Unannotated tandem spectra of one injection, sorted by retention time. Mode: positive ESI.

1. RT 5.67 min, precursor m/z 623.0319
623.0312, 815
558.0150, 298
540.0035, 1000
477.9846, 368
475.9900, 243
455.9822, 198
415.9660, 140
413.9702, 130
393.9624, 234
331.9441, 122

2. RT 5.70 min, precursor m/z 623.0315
623.0314, 817
558.0145, 351
540.0035, 1000
477.9846, 421
475.9900, 248
455.9818, 198
415.9653, 161
413.9702, 178
393.9633, 303
331.9439, 117

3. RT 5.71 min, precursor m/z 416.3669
416.3645, 189
312.2857, 228
311.2817, 1000
252.0353, 53
251.0284, 62
150.0872, 61
132.0745, 840
114.0619, 72
88.0437, 46
81.0359, 45

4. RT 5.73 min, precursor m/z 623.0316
623.0317, 832
558.0158, 337
540.0034, 1000
477.9840, 413
475.9894, 230
455.9821, 220
415.9652, 146
413.9694, 160
393.9633, 260
331.9427, 107

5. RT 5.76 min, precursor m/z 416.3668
416.3642, 256
313.2868, 39
312.2848, 250
311.2827, 1000
274.9437, 26
150.0887, 71
133.0782, 36
132.0751, 855
114.0632, 94
88.0421, 81

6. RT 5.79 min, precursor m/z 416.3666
416.3653, 197
313.2888, 78
312.2881, 306
311.2833, 1000
251.0320, 76
150.0885, 107
133.0744, 48
132.0757, 759
114.0615, 100

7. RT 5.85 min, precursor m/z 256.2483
256.2481, 1000
186.1636, 31
158.1287, 19
130.0966, 22
116.0788, 51
111.0866, 15
102.0602, 114
93.0375, 16
88.0426, 67
74.0255, 42

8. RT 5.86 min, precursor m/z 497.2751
497.2727, 1000
442.2140, 116
441.2115, 417
309.1121, 39

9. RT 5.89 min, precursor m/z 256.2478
256.2479, 1000
130.9730, 35
102.0608, 46
88.0417, 102
74.0253, 31
69.0333, 34

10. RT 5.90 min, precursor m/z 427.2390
427.2428, 108
315.1072, 84
312.2860, 134
311.2821, 1000
188.9964, 52

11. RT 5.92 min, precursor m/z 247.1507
165.0910, 56
154.0493, 166
148.0620, 191
124.0585, 1000
120.0519, 230
107.0297, 114
98.0280, 93
83.0255, 45
70.0299, 69

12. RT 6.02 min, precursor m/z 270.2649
270.2651, 1000
158.1314, 90
116.0785, 62
102.0603, 48
88.0413, 102

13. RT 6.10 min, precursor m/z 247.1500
165.0896, 74
154.0489, 166
153.0425, 67
148.0613, 205
125.0596, 82
124.0597, 1000
120.0503, 141
107.0284, 121
98.0275, 67
83.0267, 72

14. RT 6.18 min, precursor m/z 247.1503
172.0884, 94
165.0898, 159
154.0485, 144
153.0436, 51
148.0611, 262
124.0585, 1000
120.0522, 156
107.0311, 98
98.0275, 87
83.0258, 51

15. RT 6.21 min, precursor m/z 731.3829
731.3820, 1000
716.3849, 23
715.3836, 31
714.3792, 83
676.3201, 29
675.3168, 45
521.2988, 31
520.2971, 78
211.0607, 21
194.9821, 25

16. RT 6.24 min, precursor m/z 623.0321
623.0312, 841
558.0139, 347
540.0043, 1000
477.9848, 434
475.9898, 239
455.9832, 200
415.9658, 145
413.9697, 165
393.9626, 271
331.9429, 141

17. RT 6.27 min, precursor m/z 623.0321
623.0318, 813
558.0142, 343
540.0039, 1000
477.9850, 423
475.9896, 259
455.9814, 236
415.9660, 133
413.9698, 166
393.9634, 259
331.9430, 154

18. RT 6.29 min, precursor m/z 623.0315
623.0312, 849
558.0148, 362
540.0034, 1000
477.9845, 412
475.9885, 256
455.9825, 223
415.9659, 177
413.9691, 181
393.9625, 279
331.9434, 162

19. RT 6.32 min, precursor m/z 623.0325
623.0318, 855
558.0149, 342
540.0040, 1000
477.9851, 381
475.9894, 266
455.9818, 202
415.9652, 151
413.9700, 168
393.9626, 252
331.9424, 129

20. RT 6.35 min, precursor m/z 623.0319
623.0316, 795
558.0156, 323
540.0037, 1000
477.9857, 425
475.9894, 243
455.9821, 208
415.9656, 156
413.9699, 157
393.9630, 274
331.9435, 144

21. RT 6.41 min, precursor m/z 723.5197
553.5082, 88
552.5065, 421
551.5004, 1000
328.2799, 90
327.2773, 324
300.2466, 66
299.2457, 338
137.1056, 55
123.0889, 104
109.0710, 65

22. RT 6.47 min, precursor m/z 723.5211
553.5077, 99
552.5029, 444
551.5004, 1000
549.4865, 43
328.2820, 99
327.2780, 347
300.2481, 70
299.2447, 433
109.0715, 79
95.0542, 77

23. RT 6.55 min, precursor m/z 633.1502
633.1498, 1000
361.0172, 88
357.0584, 237
356.0631, 89
355.0598, 197
300.0513, 120
286.9940, 117
284.9962, 91
225.0384, 112
223.0457, 182

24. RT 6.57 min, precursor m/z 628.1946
359.0193, 330
357.0583, 195
356.0615, 344
355.0601, 1000
300.0499, 207
299.0494, 429
284.9959, 452
281.0384, 163
225.0259, 385
223.0460, 399

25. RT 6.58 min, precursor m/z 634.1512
634.1538, 1000
358.0604, 174
357.0588, 171
356.0616, 144
301.0497, 105
299.0504, 97
286.9913, 101
225.0396, 125
224.0459, 118
223.0456, 190

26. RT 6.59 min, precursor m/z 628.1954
359.0192, 327
357.0576, 234
356.0601, 414
355.0612, 1000
300.0492, 242
299.0486, 754
285.9952, 164
284.9960, 530
225.0259, 320
223.0459, 650

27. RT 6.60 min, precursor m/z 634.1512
634.1508, 1000
361.0168, 121
358.0596, 134
357.0538, 150
301.0466, 228
300.0493, 101
285.9947, 111
225.0432, 106
225.0226, 100
223.0460, 209

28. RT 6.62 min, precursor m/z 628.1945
625.0378, 212
359.0200, 310
356.0597, 475
355.0592, 1000
300.0508, 220
299.0498, 668
284.9941, 506
281.0344, 210
225.0247, 434
223.0457, 627

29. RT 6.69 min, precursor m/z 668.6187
668.6183, 282
666.4250, 53
665.4401, 108
664.9429, 79
622.0410, 53
495.4549, 76
312.2834, 349
311.2815, 931
284.2519, 202
283.2492, 1000

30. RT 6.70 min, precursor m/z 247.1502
189.0907, 38
165.0898, 99
154.0479, 70
148.0607, 274
125.0627, 58
124.0591, 1000
120.0527, 125
107.0301, 92
103.0236, 45
98.0258, 59

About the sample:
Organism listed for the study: Skin microbe isolates
Instrument: impact HD
Extract: SPE HLB, 100% MeOH elution
Medium: TSB
Setting: human skin isolate
Material: culture extract of skin isolate
Dataset: Human Skin Microbiome Isolates
